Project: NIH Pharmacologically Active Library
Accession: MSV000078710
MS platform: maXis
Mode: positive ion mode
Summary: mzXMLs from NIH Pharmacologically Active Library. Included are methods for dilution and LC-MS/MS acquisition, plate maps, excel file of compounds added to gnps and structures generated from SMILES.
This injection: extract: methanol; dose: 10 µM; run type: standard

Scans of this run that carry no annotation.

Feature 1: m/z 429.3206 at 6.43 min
107.080:16 132.867:15 142.077:14 158.968:14 160.979:14 161.118:16 164.917:15 202.109:12 203.114:14 216.908:14 229.011:14 251.128:12 257.898:13 266.132:15 287.274:17 291.163:18 293.163:15 303.923:15 343.270:15 403.193:12 426.393:15 429.319:100

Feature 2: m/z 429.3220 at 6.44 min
113.155:19 115.965:19 139.092:19 140.140:17 149.916:22 150.123:20 171.940:16 179.807:19 185.025:21 210.103:16 222.956:24 230.973:20 259.239:21 259.867:16 261.999:16 312.297:17 368.757:18 372.151:23 387.867:21 403.093:21 424.127:21 429.317:100

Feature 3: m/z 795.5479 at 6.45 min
252.717:9 263.877:8 331.165:8 347.249:10 355.884:8 369.345:9 376.900:10 413.780:8 476.780:9 486.094:10 488.907:9 497.379:8 550.378:8 550.972:9 583.020:8 588.313:9 592.753:8 593.354:9 653.420:9 690.046:9 711.866:11 795.542:100

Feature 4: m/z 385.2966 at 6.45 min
108.081:14 124.080:13 131.851:8 186.126:13 189.042:10 227.163:10 259.062:10 272.899:10 283.860:8 293.159:18 295.201:18 296.214:9 314.198:13 335.398:6 354.193:9 382.340:14 385.291:100

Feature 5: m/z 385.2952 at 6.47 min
70.048:15 97.101:23 105.071:24 127.001:18 161.019:18 170.118:15 235.047:29 239.148:24 255.936:29 259.094:19 271.028:19 277.094:16 293.143:30 309.209:15 316.213:23 323.016:17 337.198:16 344.358:21 356.147:21 371.284:30 382.399:17 385.291:100

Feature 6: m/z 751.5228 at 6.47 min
133.982:5 161.035:6 186.104:5 216.094:6 279.873:5 301.240:5 310.207:6 343.901:4 351.150:5 371.172:5 406.753:4 446.184:4 483.973:5 491.754:7 527.435:5 540.728:5 574.850:4 584.587:6 615.376:4 656.726:5 749.512:5 751.515:100

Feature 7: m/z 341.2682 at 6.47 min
105.033:73 107.054:94 115.961:84 141.073:71 146.100:100 161.019:98 194.094:63 239.911:69 251.258:88 252.003:84 260.824:53 268.159:73 306.099:82 314.104:55 325.187:41 326.905:63

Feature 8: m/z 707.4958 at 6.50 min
133.099:5 206.907:4 238.895:5 261.986:6 262.956:4 303.148:4 307.287:4 314.093:4 325.105:4 376.321:4 399.047:4 401.181:4 425.038:4 466.394:4 567.203:5 571.362:4 630.342:4 681.915:5 697.501:5 705.128:4 705.445:4 707.488:100

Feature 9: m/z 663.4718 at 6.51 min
97.097:3 176.043:3 176.162:4 216.841:3 239.135:3 309.204:7 331.223:3 357.113:3 409.206:3 471.886:3 478.237:3 480.712:3 552.320:5 552.351:4 553.418:3 561.944:4 567.620:3 571.363:4 620.433:5 648.576:3 661.484:3 663.463:100

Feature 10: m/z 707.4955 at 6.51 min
119.079:6 133.099:5 134.095:7 153.133:6 205.130:7 271.169:6 312.300:7 318.241:7 352.110:6 357.087:6 359.864:5 368.367:5 374.154:5 412.764:6 419.243:5 430.314:7 518.714:6 567.696:5 654.408:6 661.458:6 662.759:7 707.491:100

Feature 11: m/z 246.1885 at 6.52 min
73.042:23 99.018:37 114.954:34 131.064:30 144.086:30 144.919:35 148.999:35 159.071:24 168.032:7 172.107:8 186.118:19 188.007:34 214.989:14 215.121:23 216.137:25 216.161:26 220.183:19 226.788:24 230.149:79 231.159:87 246.185:100

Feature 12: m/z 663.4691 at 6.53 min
95.085:3 119.081:3 159.116:3 170.999:2 175.099:3 185.120:3 273.198:3 309.203:3 377.101:3 419.227:3 439.210:4 475.165:3 495.265:3 508.826:3 519.295:3 528.282:3 528.840:3 563.942:3 643.174:3 647.284:3 661.141:3 663.464:100

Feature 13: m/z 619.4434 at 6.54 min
131.048:3 189.012:3 242.924:3 303.240:3 326.125:4 333.244:5 337.337:5 341.940:4 363.851:4 373.361:4 374.801:4 385.965:4 437.227:6 440.819:5 455.192:5 457.203:3 481.979:3 507.753:5 519.567:3 563.535:4 617.368:4 619.439:100

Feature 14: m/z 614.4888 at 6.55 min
133.086:100 151.042:49 173.135:56 213.193:58 219.097:49 219.183:53 239.151:56 277.816:51 284.870:58 309.216:60 311.306:61 314.704:51 351.897:49 361.929:51 368.349:50 383.248:56 383.880:51 402.242:47 480.180:53 502.109:51 611.536:62 612.513:51

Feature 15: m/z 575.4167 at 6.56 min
115.845:4 119.960:5 134.084:5 176.857:4 198.988:5 220.916:4 260.757:6 290.107:5 301.140:4 307.245:4 309.206:4 395.813:4 431.161:5 468.993:4 512.144:5 517.763:6 525.002:4 540.057:4 541.974:6 560.623:5 569.390:5 575.412:100

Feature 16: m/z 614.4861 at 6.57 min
147.083:89 163.044:63 184.890:61 199.120:65 216.975:63 259.158:66 265.155:79 303.094:58 305.246:66 307.155:63 319.164:63 319.257:89 327.229:85 329.241:60 330.206:61 338.266:73 371.341:79 399.190:61 405.289:66 477.432:56 592.356:100 612.486:56

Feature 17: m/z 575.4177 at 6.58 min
131.084:2 163.122:2 173.142:2 192.009:3 202.103:2 278.899:2 290.904:2 346.196:2 370.803:2 373.672:2 375.174:3 380.855:2 393.205:2 393.236:3 395.219:2 427.334:2 495.822:2 536.695:3 552.191:2 571.781:2 572.533:2 575.411:100

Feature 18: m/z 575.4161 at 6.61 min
189.094:92 197.014:89 220.989:74 225.160:83 268.064:91 300.063:77 300.259:100 302.242:66 309.219:96 316.245:62 337.117:70 352.782:64 393.200:68 409.101:75 453.139:79 455.064:100 457.228:66 485.112:70 494.011:87 516.477:74 538.966:81 544.627:70

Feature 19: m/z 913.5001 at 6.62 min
139.038:35 175.038:34 232.018:35 241.109:27 257.102:25 309.205:33 311.146:31 329.163:26 499.298:26 519.076:26 545.333:25 563.341:27 564.319:25 589.312:30 607.325:26 701.295:26 718.695:31 777.825:25 895.492:28 896.487:32 896.538:36 913.498:100

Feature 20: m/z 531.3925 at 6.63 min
175.982:11 178.880:9 189.097:7 216.193:6 233.034:7 276.137:7 276.779:8 288.040:8 326.250:8 342.282:8 349.184:9 353.975:7 361.220:8 363.812:7 383.174:7 383.848:9 385.163:6 452.381:8 487.319:8 492.301:9 528.277:7 531.388:100

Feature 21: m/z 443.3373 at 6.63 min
109.100:8 113.893:9 143.013:13 146.832:11 157.090:10 175.014:8 183.900:8 206.878:10 218.196:9 254.311:9 261.126:11 266.155:11 303.045:8 322.390:13 324.215:10 339.156:12 359.116:7 368.822:10 397.351:11 403.188:8 408.332:8 443.333:100

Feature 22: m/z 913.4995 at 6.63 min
114.960:38 153.046:32 158.975:34 168.068:30 190.910:30 211.056:34 277.137:35 278.148:27 301.101:29 327.931:30 367.191:28 385.198:30 413.156:28 496.798:37 520.837:35 564.305:39 589.719:27 608.331:28 626.315:29 696.056:37 739.909:33 913.486:100

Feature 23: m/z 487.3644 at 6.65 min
107.089:10 151.112:10 207.796:7 270.137:12 270.851:9 305.166:11 313.384:12 315.156:8 330.195:7 332.877:7 356.271:10 369.185:10 383.131:9 393.872:9 439.170:12 441.182:10 452.237:8 457.224:10 463.326:7 485.015:7 485.098:10 487.359:100

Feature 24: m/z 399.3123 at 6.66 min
124.124:63 133.090:83 184.887:91 190.166:93 191.103:67 192.937:72 202.117:67 204.105:70 205.096:78 206.149:74 220.141:98 236.958:89 286.145:87 296.173:80 301.240:81 302.249:69 318.251:89 326.136:76 341.230:70 365.721:100 371.180:69 387.726:59

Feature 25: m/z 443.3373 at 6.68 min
68.077:8 132.957:10 161.131:8 162.904:6 173.129:7 204.931:8 216.876:8 254.911:8 269.065:8 273.185:9 285.818:6 288.232:6 303.188:10 316.011:8 324.241:6 325.047:8 379.020:7 391.883:6 441.287:7 441.337:9 441.383:8 443.332:100

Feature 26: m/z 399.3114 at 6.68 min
103.956:44 125.837:42 129.064:58 137.071:100 138.150:52 173.127:70 175.011:52 196.810:69 217.101:84 219.876:49 223.068:45 231.079:42 237.943:36 252.173:42 258.137:39 258.809:47 269.941:45 280.127:68 281.184:38 314.107:43 351.882:53 354.245:58

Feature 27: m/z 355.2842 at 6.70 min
97.048:25 97.063:26 111.082:20 128.951:16 139.117:34 150.111:22 165.132:27 201.043:7 206.029:14 210.135:10 216.861:25 233.153:20 240.173:26 257.185:11 273.214:34 279.328:16 301.174:23 310.162:13 313.166:17 314.199:9 326.193:16 355.280:100

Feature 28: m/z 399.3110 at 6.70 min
86.962:28 109.100:81 122.103:35 135.111:80 141.132:61 147.119:93 149.127:28 151.044:44 176.897:48 202.856:54 218.188:96 224.143:57 233.859:56 270.203:57 317.116:54 325.044:56 331.796:100 339.184:83 349.243:43 359.245:98

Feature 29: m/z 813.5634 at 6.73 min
200.868:36 245.109:37 287.827:30 301.143:29 306.914:28 318.159:31 324.868:27 334.902:34 357.079:31 369.426:29 385.190:30 386.938:30 424.057:25 432.128:28 577.673:29 661.949:29 714.454:25 718.423:36 809.580:27 810.559:100 811.553:31 811.662:26

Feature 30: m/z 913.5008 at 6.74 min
167.073:15 177.159:17 183.056:23 231.102:16 240.106:16 240.976:14 308.331:16 311.148:19 322.147:15 365.823:15 370.183:16 441.328:21 545.267:22 607.321:21 608.313:21 709.434:18 751.401:30 895.471:26 896.456:25 897.482:17 897.525:22 913.488:100

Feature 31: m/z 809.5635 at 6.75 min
158.963:18 162.947:29 213.038:21 220.933:18 291.890:17 307.242:19 331.107:19 339.240:16 361.104:17 368.351:18 422.808:18 432.807:18 439.908:18 553.464:18 555.775:17 582.107:19 617.471:23 690.558:17 699.436:18 710.672:24 745.404:18 809.557:100

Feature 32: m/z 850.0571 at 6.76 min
124.992:25 129.990:24 175.987:20 180.989:18 295.762:24 307.134:20 320.250:21 320.923:24 324.162:21 328.985:20 339.199:18 432.944:30 460.972:23 510.434:18 563.978:19 633.634:19 654.794:18 766.537:20 784.511:19 798.352:22 807.901:19 808.004:100

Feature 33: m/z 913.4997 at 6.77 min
56.076:38 167.061:34 297.129:42 301.103:45 327.136:30 329.154:71 401.206:33 419.166:31 433.246:30 437.274:33 497.249:32 522.210:29 607.323:75 608.332:59 625.332:49 751.387:40 751.432:32 770.381:31 895.483:100 896.476:50 896.488:74 897.489:30

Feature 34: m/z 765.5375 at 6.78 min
117.919:16 147.961:13 158.958:12 225.877:12 270.992:16 273.185:11 414.728:14 435.083:12 440.978:13 477.114:13 490.523:11 505.285:11 527.312:13 539.322:11 539.849:14 585.271:12 692.962:11 709.044:11 717.032:13 734.937:11 763.306:14 765.532:100

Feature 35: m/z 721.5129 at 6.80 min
102.066:69 104.974:84 316.125:64 345.183:71 353.178:60 381.228:59 383.174:66 497.291:64 499.232:55 517.337:93 527.495:100 558.011:57 590.367:60 639.031:59 644.891:69 650.011:78 652.454:64 685.422:57 685.464:59 706.037:83 719.393:60 719.502:74

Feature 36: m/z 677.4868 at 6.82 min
126.976:4 178.965:3 195.119:5 226.953:4 242.862:6 278.045:5 282.035:5 283.863:4 332.844:4 376.236:6 378.176:4 445.301:4 451.188:5 456.361:4 481.280:4 482.271:5 505.728:4 574.440:5 575.232:4 607.374:4 669.241:5 677.483:100

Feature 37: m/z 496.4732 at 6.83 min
109.096:47 112.861:51 113.060:51 123.115:45 170.942:43 171.968:54 174.126:45 178.162:45 184.169:44 215.176:41 220.189:56 268.788:46 311.274:41 323.234:51 339.323:100 362.110:41 382.286:42 396.384:79 397.385:59 401.217:46 407.263:53 479.448:43

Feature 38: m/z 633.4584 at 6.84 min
150.133:7 157.006:5 235.087:5 320.934:5 327.031:5 365.245:6 384.226:5 384.870:5 418.200:6 418.766:5 432.315:5 441.467:5 459.725:5 466.282:5 496.949:7 522.833:7 565.535:6 616.413:5 619.367:6 621.226:5 630.412:7 633.451:100

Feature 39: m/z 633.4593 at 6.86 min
148.120:4 184.885:4 242.920:3 252.139:4 271.152:3 278.078:3 317.910:3 320.863:3 368.707:3 387.855:3 390.883:3 391.308:3 419.789:3 437.236:4 448.996:3 466.690:3 499.263:3 504.654:3 543.480:3 557.517:3 619.847:3 633.451:100

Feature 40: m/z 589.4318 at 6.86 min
147.127:6 159.073:9 224.110:6 249.148:6 250.183:8 252.869:7 271.152:7 358.706:7 381.185:8 381.294:7 387.918:7 393.200:8 393.275:6 401.181:7 407.488:7 416.371:7 496.740:7 512.477:6 545.361:15 550.406:7 555.855:6 589.425:100

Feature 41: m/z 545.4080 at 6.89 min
135.132:76 142.975:67 159.076:69 175.112:69 193.075:65 196.110:71 267.208:75 293.142:98 302.156:93 349.178:65 355.963:73 363.220:84 376.880:67 392.900:80 413.282:80 413.998:71 463.094:65 467.460:84 511.325:85 518.306:67 543.372:100 543.847:76

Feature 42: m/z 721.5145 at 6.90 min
130.961:15 145.084:16 152.107:20 174.880:18 205.119:13 275.063:11 295.085:12 298.861:12 366.132:13 427.198:13 454.063:18 466.157:12 497.302:13 498.286:13 510.857:14 518.891:12 534.250:13 654.392:16 670.374:13 678.276:20 719.354:15 721.508:100

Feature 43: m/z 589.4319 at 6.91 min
80.025:13 117.093:10 175.041:10 177.130:14 184.887:9 219.085:10 275.033:12 275.188:12 281.120:9 301.146:12 316.153:9 346.163:10 373.188:11 409.226:9 414.047:12 478.250:12 525.992:10 554.373:12 586.837:11 587.367:12 587.507:9 589.431:100

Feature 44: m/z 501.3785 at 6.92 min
115.041:9 125.853:12 135.111:11 169.169:9 189.048:9 202.094:11 203.222:12 206.126:12 249.906:9 275.340:11 299.102:9 313.215:9 314.163:11 315.180:11 387.314:9 399.246:10 404.801:9 436.292:9 473.218:9 499.245:10 499.543:10 501.376:100

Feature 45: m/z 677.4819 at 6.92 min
93.071:12 184.889:11 222.059:11 241.727:10 241.842:11 273.168:10 302.211:11 319.257:8 337.084:9 356.876:13 379.164:10 386.794:8 424.836:9 442.948:10 477.279:15 512.266:10 549.305:11 581.713:9 634.501:9 635.404:9 661.652:11 677.479:100

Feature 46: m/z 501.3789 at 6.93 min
107.084:5 141.070:7 151.972:6 182.997:5 197.034:5 198.130:4 237.078:6 244.838:6 271.152:6 301.174:5 305.168:11 353.276:7 369.066:5 371.157:6 374.081:6 413.266:5 416.245:5 424.906:7 457.777:6 466.209:5 499.308:8 501.374:100

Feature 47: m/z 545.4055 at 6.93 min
45.940:15 127.035:13 133.980:11 144.017:12 145.055:13 162.901:12 188.930:12 241.155:11 245.190:11 259.101:10 280.170:14 303.153:14 349.195:14 352.124:12 367.123:13 375.205:11 384.250:11 395.995:14 444.483:13 503.314:11 507.376:13 545.400:100

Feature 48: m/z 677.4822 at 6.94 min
111.121:19 125.097:18 163.155:22 200.071:14 223.991:16 259.085:17 262.127:18 262.876:20 275.109:16 275.188:19 307.130:17 316.146:19 339.159:15 343.174:15 361.156:14 398.157:18 484.280:18 496.279:17 551.299:15 589.583:26 644.658:15 677.475:100

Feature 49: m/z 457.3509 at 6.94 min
101.057:14 109.100:11 111.073:11 128.946:17 142.992:13 191.037:16 196.168:13 217.084:17 235.056:18 235.139:18 250.747:13 251.794:14 268.136:12 273.250:12 283.126:13 286.141:15 312.131:14 327.161:12 334.145:12 386.175:12 416.221:12 457.349:100

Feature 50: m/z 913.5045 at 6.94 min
107.860:64 183.059:100 184.900:72 330.210:54 365.237:59 367.146:54 424.849:56 457.264:79 462.176:55 486.178:52 517.323:55 523.252:69 534.328:63 580.331:63 582.309:64 655.319:84 703.026:59 731.375:54 767.396:55 769.393:52 805.522:56 911.467:99

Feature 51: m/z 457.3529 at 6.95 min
73.959:85 114.125:77 150.094:63 163.056:58 163.145:60 185.022:70 205.202:73 207.036:63 211.091:75 218.205:57 221.046:77 223.268:67 239.058:62 281.274:95 313.194:70 344.225:78 371.103:60 394.875:78 414.813:83 443.975:90 455.192:65 455.322:100

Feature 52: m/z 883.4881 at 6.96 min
153.046:10 154.062:9 181.080:10 183.067:20 231.097:10 258.137:9 283.156:11 315.185:20 316.209:9 354.264:10 382.208:10 385.210:12 395.200:10 397.216:9 409.258:9 444.231:9 522.274:9 550.336:11 595.340:10 739.405:17 822.546:11 883.481:100

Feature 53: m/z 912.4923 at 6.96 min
139.075:65 153.050:75 183.073:57 237.130:56 265.960:56 298.142:60 301.090:72 311.153:60 317.097:73 327.135:67 329.227:67 409.213:65 419.899:73 463.223:60 568.739:61 623.320:76 718.338:57 767.409:97 768.382:100 768.424:60 895.600:59 896.460:69

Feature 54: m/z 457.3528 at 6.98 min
105.071:5 107.080:6 129.075:6 134.104:6 159.116:6 180.949:5 184.895:5 210.016:7 214.112:8 227.072:8 259.030:6 273.109:5 274.964:6 290.087:6 292.982:5 308.226:6 333.942:5 340.194:5 395.283:7 417.204:6 419.235:5 457.352:100

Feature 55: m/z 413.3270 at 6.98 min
100.953:12 121.087:15 121.102:13 135.116:9 149.093:8 169.019:16 196.849:6 209.066:15 215.191:18 228.153:15 251.185:13 267.120:7 278.038:14 309.184:22 340.208:16 353.320:17 407.275:22 408.465:8 411.354:16 411.394:7 411.778:7 413.324:100

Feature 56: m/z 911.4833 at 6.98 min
109.058:30 127.077:29 153.130:31 167.066:30 183.059:32 225.118:37 228.144:37 257.109:41 270.969:29 311.137:63 312.156:46 315.085:32 317.137:30 331.060:38 457.260:57 606.328:32 607.328:48 679.385:33 680.922:30 768.370:39 909.946:30 911.476:100

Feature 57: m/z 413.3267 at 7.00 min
115.052:18 139.839:19 172.138:18 180.016:20 197.162:17 200.088:17 211.898:17 217.119:17 219.062:17 235.917:23 249.139:19 266.197:27 271.064:18 279.055:17 289.931:20 322.133:22 368.180:27 378.412:18 395.188:17 396.431:28 398.256:20 413.324:100

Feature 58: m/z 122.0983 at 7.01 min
106.064:100 107.075:61 120.080:18 122.099:26

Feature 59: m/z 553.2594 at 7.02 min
149.030:11 167.983:11 210.155:15 211.004:10 233.062:11 247.931:12 260.127:11 287.199:10 305.197:11 321.926:12 419.179:13 421.197:12 454.949:14 461.507:11 462.302:11 480.175:11 520.279:13 551.345:11 551.360:17 551.632:11 551.691:11 553.257:100

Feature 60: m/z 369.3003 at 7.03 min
124.115:21 149.047:27 157.099:20 164.148:23 178.082:25 184.114:33 196.104:32 203.171:29 208.060:26 228.169:22 255.048:27 264.271:31 281.157:23 295.221:12 311.945:27 312.311:32 322.140:25 322.733:24 324.322:26 339.251:33 351.161:15 369.295:100

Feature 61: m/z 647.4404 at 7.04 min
107.914:71 132.093:90 159.055:85 221.188:69 238.935:98 242.855:92 271.178:94 274.219:94 305.904:100 317.212:90 324.807:75 326.279:69 342.779:69 459.303:77 529.339:94 557.231:75 574.149:77 598.636:69 603.148:75 610.399:81 641.015:85 645.336:92

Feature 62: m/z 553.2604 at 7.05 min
117.959:25 119.955:23 142.937:28 179.053:24 180.992:25 197.117:26 215.030:23 217.110:22 217.154:28 260.114:28 283.042:23 342.908:34 376.679:23 415.932:26 419.193:33 423.201:23 449.279:26 485.283:30 537.479:42 551.296:49 551.332:30 553.253:100

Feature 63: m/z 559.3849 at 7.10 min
191.172:15 202.992:17 233.144:14 241.069:15 253.186:15 264.184:15 265.788:19 275.116:19 316.361:22 354.792:13 389.212:13 407.275:17 419.337:17 455.778:14 457.202:15 478.293:14 514.380:16 517.345:26 519.301:29 528.286:18 557.457:14 559.379:100
